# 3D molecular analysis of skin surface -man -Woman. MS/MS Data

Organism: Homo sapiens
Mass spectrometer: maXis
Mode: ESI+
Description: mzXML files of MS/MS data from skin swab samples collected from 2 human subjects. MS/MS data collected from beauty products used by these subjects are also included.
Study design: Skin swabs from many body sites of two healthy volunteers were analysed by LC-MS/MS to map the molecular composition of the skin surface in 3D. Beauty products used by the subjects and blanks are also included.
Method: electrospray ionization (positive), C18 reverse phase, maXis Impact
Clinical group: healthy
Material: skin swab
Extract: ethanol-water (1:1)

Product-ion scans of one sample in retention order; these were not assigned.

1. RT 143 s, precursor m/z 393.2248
78.0704 91
135.0396 69
136.0475 71
149.0198 84
176.0249 64
181.1174 76
199.2390 88
233.0192 78
239.1437 59
262.9625 67
263.0690 64
267.1712 60
289.0441 53
292.1278 72
300.9934 57
309.1512 83
311.0997 84
329.1792 90
359.0560 52
370.0673 55
390.1125 67
391.2139 100

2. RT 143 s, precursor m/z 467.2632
80.9521 57
101.0483 69
124.0454 57
131.8465 72
155.0723 65
177.1064 66
186.1711 100
193.0850 62
237.0464 60
243.0867 74
261.0844 65
281.1378 58
283.1528 65
307.1285 60
359.0975 77
381.0118 91
392.7624 91
411.1988 60
430.7062 86
446.1441 62
457.2463 78
464.1747 65

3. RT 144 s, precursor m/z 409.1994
116.0744 63
128.0108 54
188.0768 65
195.0312 77
209.0884 54
231.0035 69
242.2002 71
246.1370 83
280.1845 57
289.1511 91
297.1356 63
307.0868 100
308.1479 57
309.1268 75
333.0178 82
336.9369 85
347.0499 57
354.2195 72
358.1217 68
365.0961 55
402.4727 63
407.1800 97

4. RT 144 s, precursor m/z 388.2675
121.0275 25
143.1193 28
149.0238 23
177.1130 24
189.1263 26
199.0959 23
207.1384 66
208.1456 23
233.0406 26
265.1746 27
284.1860 26
315.6620 26
323.3633 27
328.0971 27
335.4153 24
337.1597 26
369.2067 29
371.1587 34
371.2279 100
372.2273 38
385.7776 27
386.2595 26

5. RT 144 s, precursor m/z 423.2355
98.9746 49
103.0386 35
137.0568 53
157.0762 34
163.0176 50
209.0753 57
239.1561 100
241.1453 56
251.0884 57
263.0949 44
290.1619 40
304.1748 31
305.1857 38
321.2161 45
354.0359 35
363.1214 62
365.0732 44
380.2278 44
401.1842 22
405.2082 34
406.2103 34
421.2311 52

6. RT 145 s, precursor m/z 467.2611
122.0784 54
136.0777 66
156.0727 57
181.0478 57
185.0515 56
186.0518 75
209.0855 71
227.0912 56
240.0710 62
243.0868 54
251.1256 100
267.1258 54
277.9007 54
281.1447 91
282.1366 67
331.1272 73
374.1405 80
410.1102 66
437.1527 71
439.2314 72
449.2561 62
465.2689 71

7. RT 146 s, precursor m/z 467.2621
137.0567 74
184.0673 64
190.0962 68
213.1160 55
216.7629 59
218.1892 85
225.0414 79
251.0914 58
256.1176 74
265.1387 83
267.1549 62
279.1260 100
283.1455 73
285.1159 55
287.1424 76
290.1549 62
365.1642 64
374.0748 76
378.6769 58
431.1110 61
452.1413 71
465.2042 58

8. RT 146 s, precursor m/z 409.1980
136.0614 59
136.0799 80
153.0936 62
160.0758 83
194.0928 77
197.1126 52
209.0724 58
212.1322 57
231.0639 71
241.0246 52
250.0645 67
313.1036 84
325.1763 74
325.6502 64
326.7824 52
329.1430 59
329.8510 100
341.2278 61
349.1735 78
394.2387 62
402.0174 81
407.1984 58

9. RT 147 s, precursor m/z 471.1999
105.0357 59
107.0481 59
111.0358 63
152.0855 69
156.9513 58
219.0659 100
232.0327 73
234.0894 64
261.1259 66
284.1230 69
288.1242 63
315.1455 61
319.0862 75
367.6857 78
371.2163 64
392.2218 78
413.2711 92
451.1555 67
452.3609 73
453.2460 61
468.2573 70
469.1567 59

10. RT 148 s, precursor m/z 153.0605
109.0630 51
110.0399 58
110.9876 59
112.0046 37
123.0388 100
125.0625 47
126.0637 54
128.9897 58

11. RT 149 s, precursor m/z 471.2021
136.0751 53
169.0922 49
183.0641 45
191.0713 41
223.0692 41
234.0826 48
264.1058 40
270.0508 61
272.9663 47
283.1431 37
284.1583 36
331.1169 47
337.0751 36
376.0516 38
383.0223 42
399.1373 52
407.7834 36
437.1186 37
455.2608 61
468.2433 37
469.1684 100
469.3765 63

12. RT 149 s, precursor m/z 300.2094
94.0192 72
108.1442 58
115.0623 60
132.0795 63
137.0659 100
143.0952 88
164.0480 75
165.0512 66
171.0777 78
180.0822 62
181.0556 68
182.1927 58
193.1386 92
234.1808 69
235.0251 69
245.1447 68
254.0831 92
268.0697 86
274.9555 65
278.9994 68
282.0893 98
283.1800 60

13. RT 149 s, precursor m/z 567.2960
108.0036 56
151.0443 45
167.0720 41
181.0525 100
184.0347 43
214.9587 51
228.1056 43
249.0990 46
259.0590 55
311.1414 45
313.1596 44
369.1711 42
422.0721 47
438.2427 44
481.9106 55
515.7206 49
531.7376 63
533.2346 46
551.2280 49
553.8663 51
554.9300 63
561.9653 54

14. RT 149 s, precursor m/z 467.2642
111.1197 61
140.0573 56
143.8867 57
153.0565 54
167.0643 57
168.0690 100
176.9182 57
197.2354 51
208.0476 73
209.0759 67
215.0491 51
224.1762 70
243.0864 64
264.1058 63
279.1856 54
283.1465 84
311.0677 54
315.0430 67
333.0535 66
335.1596 77
339.0876 56
375.0142 74

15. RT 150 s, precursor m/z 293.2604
130.0520 13
134.1345 13
135.0789 15
151.0786 18
160.1355 100
161.1348 17
162.0254 16
165.0616 21
179.1435 13
196.1052 17
211.0813 16
216.8859 12
218.1245 15
229.2041 17
232.1844 13
250.9747 12
255.2648 12
256.1335 20
269.0741 19
273.2227 24
277.0319 14
289.0541 23

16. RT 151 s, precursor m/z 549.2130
92.9456 49
125.0558 52
225.0742 68
247.1445 100
259.0336 53
261.1036 52
263.1366 56
271.1542 55
283.1544 52
295.1456 53
299.9514 63
310.0264 52
358.9314 55
455.2525 85
467.1891 58
486.2106 62
491.1333 70
509.4717 53
526.4920 64
527.4788 74
534.2235 58
547.2336 60

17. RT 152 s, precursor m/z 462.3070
137.0567 15
145.0445 28
153.0443 17
159.1129 19
171.1064 18
173.0748 19
173.1324 15
203.1087 19
247.1314 27
255.1281 16
265.1439 72
266.1474 18
287.1558 20
303.0892 16
314.1785 15
327.1170 16
372.0030 17
399.1655 16
428.1657 17
444.9761 15
445.2606 100
460.2657 15

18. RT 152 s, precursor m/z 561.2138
93.0473 74
111.0548 74
144.1232 76
173.1246 69
177.0852 65
179.0876 80
214.1077 91
219.9830 65
230.9912 78
260.1077 64
265.1535 96
301.1107 71
305.0359 82
317.1520 91
318.3013 100
357.1842 89
399.1536 69
457.2589 67
467.1892 76
499.2863 76
504.1316 69
510.1413 84

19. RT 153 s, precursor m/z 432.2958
77.1027 15
177.1169 15
208.1109 13
215.0784 15
221.1447 17
239.1527 17
243.1361 17
263.0978 13
263.1301 15
263.1591 24
292.6890 22
295.0805 21
301.0553 16
303.0915 22
329.1898 15
341.1320 14
345.1760 14
371.2356 15
379.9945 14
415.1181 14
415.2515 100
417.1642 18

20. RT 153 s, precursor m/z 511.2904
157.0835 62
159.0601 62
206.0690 69
219.1425 62
244.9019 66
261.1614 61
265.0705 66
265.1094 64
267.1547 62
269.1099 66
281.1343 72
283.1567 61
297.1112 81
315.1173 73
316.7374 69
323.1482 72
325.1941 72
338.1064 91
369.0609 72
380.9960 62
438.2388 70
464.1700 100

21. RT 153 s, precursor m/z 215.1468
109.0152 83
143.0715 79
154.1217 74
172.9491 24
180.0929 17
186.0733 100
196.1107 60
197.0483 43
199.1209 72

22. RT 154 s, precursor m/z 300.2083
101.9967 42
108.0532 44
108.0863 41
118.0768 43
123.1172 40
125.0625 38
143.9823 36
159.0676 46
173.1245 45
193.1384 100
202.1091 41
214.9617 41
219.1042 51
243.1485 44
245.1479 41
247.1399 40
257.2506 85
264.1964 37
268.1151 50
282.1462 40
284.1320 47
285.2501 41

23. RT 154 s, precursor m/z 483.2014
113.0793 39
126.0905 42
137.0613 45
159.1479 63
185.1704 59
198.9384 38
221.0675 48
225.0890 47
231.0183 47
237.0829 42
245.1137 44
258.1439 44
285.1035 51
286.1146 46
297.1112 100
314.7006 62
327.1133 44
376.1443 44
399.1772 43
419.9123 56
456.2805 61
478.7052 44

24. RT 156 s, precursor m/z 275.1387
93.0684 24
103.0546 26
107.8816 35
120.0860 44
131.1003 25
136.0822 31
141.0695 20
163.0758 25
166.0874 43
171.1246 40
185.0080 28
186.0950 33
194.0456 24
197.1293 27
213.0984 26
216.1187 30
217.1204 23
231.1116 100
235.0893 22
246.1336 28
258.1791 26
273.2259 22

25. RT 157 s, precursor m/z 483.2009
95.0758 26
115.1179 26
137.0596 63
138.0626 38
171.1168 32
179.0700 25
203.8411 23
205.1644 22
219.1396 23
230.0877 22
258.0896 33
279.1159 26
283.1471 25
297.1250 51
315.1217 100
333.7514 25
376.0364 22
422.1624 22
438.2556 23
445.2321 24
455.1718 29
478.2657 26

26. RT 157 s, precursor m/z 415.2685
110.0754 67
134.0446 53
144.8720 54
163.0123 67
175.9720 49
177.1143 51
221.1360 56
237.0799 57
243.0989 54
256.0634 67
264.0736 49
272.0791 72
286.8995 73
297.3412 54
313.1035 66
313.1563 65
369.0916 52
371.2339 100
383.1550 70
400.1959 70
413.1905 73
413.2876 66

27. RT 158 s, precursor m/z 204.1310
91.0501 20
101.9424 10
103.9007 9
113.9634 18
142.9906 12
155.8761 20
158.1166 100
159.1206 19
161.0920 13
164.0174 15
184.0968 18
186.1102 34
186.1357 16
187.1198 9
202.0436 19

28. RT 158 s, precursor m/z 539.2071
140.0455 86
146.0576 68
181.0235 79
181.0476 80
185.1108 82
221.0793 100
251.1417 71
263.0913 82
267.1677 93
281.1385 86
331.1062 71
391.9579 79
409.1510 73
411.0854 73
423.0950 80
434.1799 68
462.3410 77
469.5578 73
480.4916 80
493.3761 73
501.0128 75
510.5142 84

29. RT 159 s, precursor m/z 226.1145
95.0874 67
131.0866 75
143.9584 74
148.0534 82
150.0335 92
151.0370 64
151.1104 74
153.0922 74
162.0406 89
165.0959 100
167.0733 84
167.9839 61
170.0615 74
179.1035 62
180.0368 72
183.0964 61
183.9700 89
185.9918 75
207.0658 80
208.0620 62
209.0823 72
209.1456 66

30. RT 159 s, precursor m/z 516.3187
129.0643 41
197.0454 33
219.0247 48
233.0919 38
239.1527 36
239.2296 32
263.0332 38
268.1216 39
268.1509 32
271.1199 40
291.0944 46
305.1400 33
318.1414 34
331.0120 32
343.1160 48
377.0596 44
474.2700 33
499.2735 100
500.2751 38
510.4827 37
513.7432 40
514.1628 32

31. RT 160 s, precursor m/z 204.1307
75.0993 5
107.0831 8
111.9836 7
117.0669 5
130.9521 2
132.1034 10
133.1039 5
144.0706 5
151.0590 6
158.1183 100
158.1928 3
159.1197 12
160.1369 2
167.9658 2
169.1207 5
169.1698 6
186.1112 24
186.9483 4
187.1058 5
190.0631 4
202.1802 13

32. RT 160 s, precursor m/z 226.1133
78.0580 47
87.9084 64
110.9121 61
113.0200 66
113.9613 66
115.0260 92
123.1183 39
127.0757 100
135.0834 83
141.0175 73
145.9277 54
153.0910 73
155.9978 73
163.9384 66
167.0669 49
171.1375 69
173.1375 95
182.9618 41
192.1429 53
196.0661 83
207.1358 93
208.7802 46

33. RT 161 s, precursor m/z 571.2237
95.0505 52
120.0833 41
127.0443 47
149.0211 41
163.8518 57
167.0720 43
178.0662 41
181.0522 75
205.0862 57
237.1441 56
253.1106 39
343.0985 81
351.1393 45
401.1516 47
522.5220 54
526.5190 54
541.6960 44
551.5224 44
555.9384 49
568.7698 43
569.1945 100
569.4391 45

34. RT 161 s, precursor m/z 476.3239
133.0894 32
177.1149 36
213.0490 17
213.1218 16
221.1415 22
235.0953 14
257.0036 15
259.0879 16
265.1667 25
269.1392 17
281.0808 18
297.1489 15
304.0772 13
319.2640 18
319.3245 16
327.2070 15
352.7858 13
361.1024 14
447.1825 16
459.2818 100
460.2712 42
472.2567 17

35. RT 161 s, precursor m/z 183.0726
95.0466 42
97.9693 30
102.9960 47
110.0357 30
123.0443 91
123.0807 29
125.0278 61
125.0602 24
128.1705 23
137.0962 35
139.0887 28
140.0455 31
141.0222 31
141.9619 23
150.0408 47
153.0442 44
153.0614 37
155.0691 100
170.0586 62
173.2240 30
181.0529 20
181.0743 32

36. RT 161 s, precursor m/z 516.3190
111.0482 43
127.0600 41
140.0738 40
195.0281 36
261.1388 37
299.0662 38
351.1394 36
393.2196 36
397.1956 42
402.2605 37
426.0966 37
432.0078 52
433.0218 36
446.0554 42
452.2425 37
452.7124 37
458.5532 37
458.7663 49
471.7033 35
499.2728 100
501.2686 36
514.0364 39

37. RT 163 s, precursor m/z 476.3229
89.0596 14
133.0884 18
169.0818 12
173.1009 13
177.1128 15
198.1223 12
204.8252 11
220.1334 13
223.0989 12
225.1188 12
305.1295 16
315.1560 11
363.1587 12
371.2278 15
391.1150 13
419.1825 12
432.1649 18
455.1715 11
459.2801 100
460.2918 40
461.2852 34
474.3001 12

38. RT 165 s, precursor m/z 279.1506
94.0712 73
118.0853 66
131.0842 83
131.9995 85
133.0992 64
155.0820 68
167.1028 68
170.1107 90
180.9832 63
201.0546 90
203.8806 71
211.0781 83
212.0798 78
213.0866 64
226.0935 83
237.0123 66
237.0429 71
237.0950 92
238.0981 88
263.1073 69
264.1186 97
277.1111 100

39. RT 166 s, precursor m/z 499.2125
97.0222 75
133.0993 70
151.0321 77
153.0136 84
158.0727 80
175.0702 79
177.1248 97
207.0913 79
242.0915 67
247.0867 82
259.1648 75
269.1523 84
279.1258 70
297.0666 80
313.0928 100
325.1617 79
343.1012 72
360.0708 85
367.2014 92
468.9413 92
490.2294 72
497.2737 70

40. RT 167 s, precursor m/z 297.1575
108.0781 54
149.0601 51
151.0346 46
165.0769 58
179.0849 58
190.1209 56
200.9138 48
202.1072 67
211.0785 47
213.0404 54
216.1217 51
223.0813 66
234.1688 60
237.2210 46
239.0907 56
249.0804 96
251.1450 100
257.2486 71
258.0865 51
271.1707 47
280.1469 55
281.1311 46

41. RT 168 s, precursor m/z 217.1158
87.9887 55
104.0611 54
111.0464 42
117.0648 47
128.0580 45
129.0553 50
129.0710 42
131.0479 44
140.9136 47
141.0672 41
155.0715 76
155.1193 54
171.1429 53
173.0812 100
174.0841 45
177.0878 52
189.0895 58
199.0870 46
200.0994 56
201.1000 40
212.1148 42
215.1252 49

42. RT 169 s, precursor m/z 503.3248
131.0661 48
133.0834 100
135.0997 49
143.1166 63
175.0492 49
177.1063 55
178.0823 52
181.0484 62
201.0097 48
205.0519 55
221.1374 49
223.0694 46
266.1831 47
281.1311 51
301.1659 52
345.4239 49
371.2189 46
387.0839 51
416.7255 65
455.1591 52
476.1530 47
480.2131 45

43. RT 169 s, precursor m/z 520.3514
101.0723 11
103.0485 12
110.0754 12
129.1073 11
133.0882 21
157.0586 11
175.0977 11
177.1100 17
213.1217 12
218.8804 12
219.0998 46
221.1377 21
239.1004 13
279.1403 11
282.1263 11
327.2153 14
328.0282 15
397.2341 11
503.1444 11
503.3058 100
504.3125 62
507.3537 11

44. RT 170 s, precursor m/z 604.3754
133.0902 35
135.0442 27
178.1221 25
267.1591 27
291.1318 29
307.1423 29
321.1381 29
353.1113 24
373.0823 27
395.2151 27
399.0620 28
402.0931 33
405.0395 28
416.1893 32
425.1238 25
436.2331 25
513.0850 38
516.6161 26
520.2184 24
543.1465 32
556.1264 28
587.3224 100

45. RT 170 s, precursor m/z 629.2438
86.0783 92
171.0621 70
205.0426 97
259.0784 100
267.0865 93
277.0882 93
279.1392 90
281.0776 77
281.1443 72
293.0058 73
293.0739 72
301.1157 70
335.1343 70
345.1465 78
368.2127 72
386.1721 82
387.1386 72
409.1873 75
414.8263 85
439.0224 85
482.0945 72
545.1943 73

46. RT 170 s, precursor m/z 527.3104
122.0651 12
135.0416 12
147.0454 13
175.0861 11
183.0723 10
185.0838 10
220.1005 10
237.1075 10
265.1095 10
267.1530 30
273.9764 10
302.1198 12
313.1105 13
323.1411 10
343.1017 19
409.0746 11
414.4738 11
424.2339 11
464.1915 11
521.3765 10
525.2150 18
525.2857 100

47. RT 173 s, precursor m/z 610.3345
119.0519 58
159.8215 74
172.1049 78
181.0446 62
207.1016 59
215.1339 68
233.0824 68
289.0710 70
310.1771 64
311.1943 67
322.7477 62
325.2085 59
332.1537 66
417.1670 79
430.2436 64
523.3232 66
525.2960 85
548.2888 90
560.2640 60
576.1695 64
585.4257 100
589.3324 73

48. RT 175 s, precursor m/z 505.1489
122.0761 33
140.1092 35
149.0577 35
181.0483 57
182.0532 70
191.1413 52
207.9990 34
209.1499 100
210.1600 35
213.1769 39
221.0854 33
265.1070 33
265.9949 33
318.0919 36
324.9718 33
325.0902 33
343.1051 58
345.6903 36
426.7422 41
444.1757 37
459.1759 54
489.2484 34

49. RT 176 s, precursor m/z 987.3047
181.0423 30
219.1250 32
241.9833 24
272.1284 24
351.1844 30
384.9764 25
443.1835 25
444.1723 34
505.1322 100
533.1662 27
534.1718 34
569.2117 26
570.2509 24
575.2051 25
691.2958 24
708.3261 31
709.1473 30
720.8381 32
736.4161 29
831.3143 29
837.1542 35
893.2303 24

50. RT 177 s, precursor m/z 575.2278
112.9905 71
122.0410 86
175.0782 73
183.0804 88
193.0877 75
201.0521 76
207.1131 90
221.1118 86
229.9128 76
237.0862 69
245.0235 83
288.0570 85
290.0803 69
292.0189 69
321.1588 100
325.1046 78
331.1100 81
349.0619 73
393.1920 76
395.2193 71
438.2266 81
481.2736 97

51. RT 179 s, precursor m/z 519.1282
173.0199 61
181.0549 100
204.0116 54
205.1644 56
212.7674 70
232.1814 56
257.1282 73
294.1447 54
301.1176 56
310.1841 59
315.3294 67
326.1243 61
336.2027 53
352.1322 63
373.2054 65
404.0669 66
412.6648 61
443.4913 58
449.1544 56
474.1575 61
516.1957 57
517.2452 73

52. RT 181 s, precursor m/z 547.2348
131.0000 55
158.0728 56
165.1331 60
175.9852 51
180.7800 51
213.0723 57
215.0580 74
223.0961 65
237.0952 71
238.9681 51
245.1449 53
245.1916 52
271.0919 56
285.1268 100
296.1447 58
305.1575 74
423.1893 56
479.1626 52
508.9867 62
526.9669 73
545.1617 61
545.1988 82

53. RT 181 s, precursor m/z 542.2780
133.1062 33
137.0577 55
143.0858 32
181.0476 49
189.0960 33
227.1839 29
269.0969 34
295.1392 36
296.1447 33
327.1582 100
345.1676 31
346.1725 34
404.1148 34
413.6760 36
479.2061 31
480.9884 29
489.4931 38
491.2214 29
498.4890 62
502.8811 43
524.3115 30
537.7988 31

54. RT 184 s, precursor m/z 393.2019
131.0842 75
133.0877 70
137.0635 73
149.0230 73
151.0124 68
153.0933 73
193.1095 78
204.9818 83
239.1556 81
239.9071 70
258.1245 68
279.0558 67
310.1101 70
353.1931 67
355.0844 71
360.7354 89
373.1741 70
375.1720 75
377.2293 67
382.2358 100
384.1563 78
390.6820 87

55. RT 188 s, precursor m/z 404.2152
99.0596 15
100.9882 16
201.1507 17
207.1473 19
208.1010 14
210.0272 14
211.1014 15
247.1398 14
272.1511 28
296.1069 14
311.0888 16
346.8491 16
349.6865 15
360.6563 16
371.2661 19
379.1724 16
381.1171 28
393.2101 90
393.7109 100
394.2114 34
402.1647 18
402.1926 16

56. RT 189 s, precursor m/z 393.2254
111.0458 57
127.0353 59
144.0801 59
206.1260 64
211.0956 85
213.1332 69
219.1218 76
227.0550 63
230.1096 65
245.0731 62
247.0147 65
257.0961 62
274.1415 100
285.1566 69
300.1477 60
315.0148 59
380.9026 84
382.2132 92
382.7191 70
390.7373 64
391.1376 91
391.2961 62

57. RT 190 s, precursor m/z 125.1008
95.0874 100
97.1301 93
103.0243 98
107.0915 67

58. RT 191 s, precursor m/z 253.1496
95.0525 82
123.9300 47
125.0936 71
129.0530 62
133.0947 83
135.1182 56
149.0819 94
179.1381 68
186.1303 62
187.1525 65
207.1101 89
207.1331 51
215.0959 67
218.2009 70
219.1031 100
221.0527 59
225.0025 59
235.0222 67
237.1167 51
251.0913 59
251.1217 62
251.1698 59

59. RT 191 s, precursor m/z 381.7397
137.0660 54
155.0945 42
162.0659 44
182.0961 44
188.1039 47
190.9779 41
192.0741 40
248.1327 51
284.1521 45
298.1694 53
317.0952 53
327.1457 46
362.2209 78
363.0982 42
363.1671 41
367.2167 50
371.1935 87
371.2625 43
371.7036 43
373.2073 76
379.2105 100
380.1977 65

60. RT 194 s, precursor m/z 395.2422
155.0945 61
166.0901 52
167.0696 79
187.1472 46
188.1012 54
199.1210 44
210.1235 51
232.0692 48
232.1284 91
255.1440 51
261.1293 47
265.1516 49
333.2753 51
335.2656 49
341.1395 45
353.6575 50
368.1173 50
378.9588 49
384.2305 100
384.7376 50
393.2138 59
393.2417 65

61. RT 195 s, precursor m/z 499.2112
100.0506 53
107.0462 64
133.0903 61
145.0134 61
145.0302 57
175.1020 59
187.0520 68
205.0363 56
251.0663 54
266.0697 67
282.0964 56
283.1552 62
287.1425 61
309.1617 57
312.3506 56
325.1801 65
327.0812 59
351.1059 59
371.1363 57
456.7146 100
497.1988 68
497.2680 91

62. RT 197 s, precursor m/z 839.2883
145.0518 23
151.0375 33
153.0592 26
181.0533 100
183.0536 23
185.0785 39
187.0799 23
224.1021 25
275.1028 23
311.1545 23
313.0926 32
337.6934 23
343.0940 38
344.1087 52
358.2007 23
401.1203 22
445.2157 23
499.1977 23
509.1623 24
640.2696 24
754.6793 22
814.4919 23

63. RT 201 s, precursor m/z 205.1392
106.9948 25
113.9636 27
114.9473 27
158.9850 22
162.9947 18
165.1257 34
177.0827 25
178.1213 100
188.1069 30
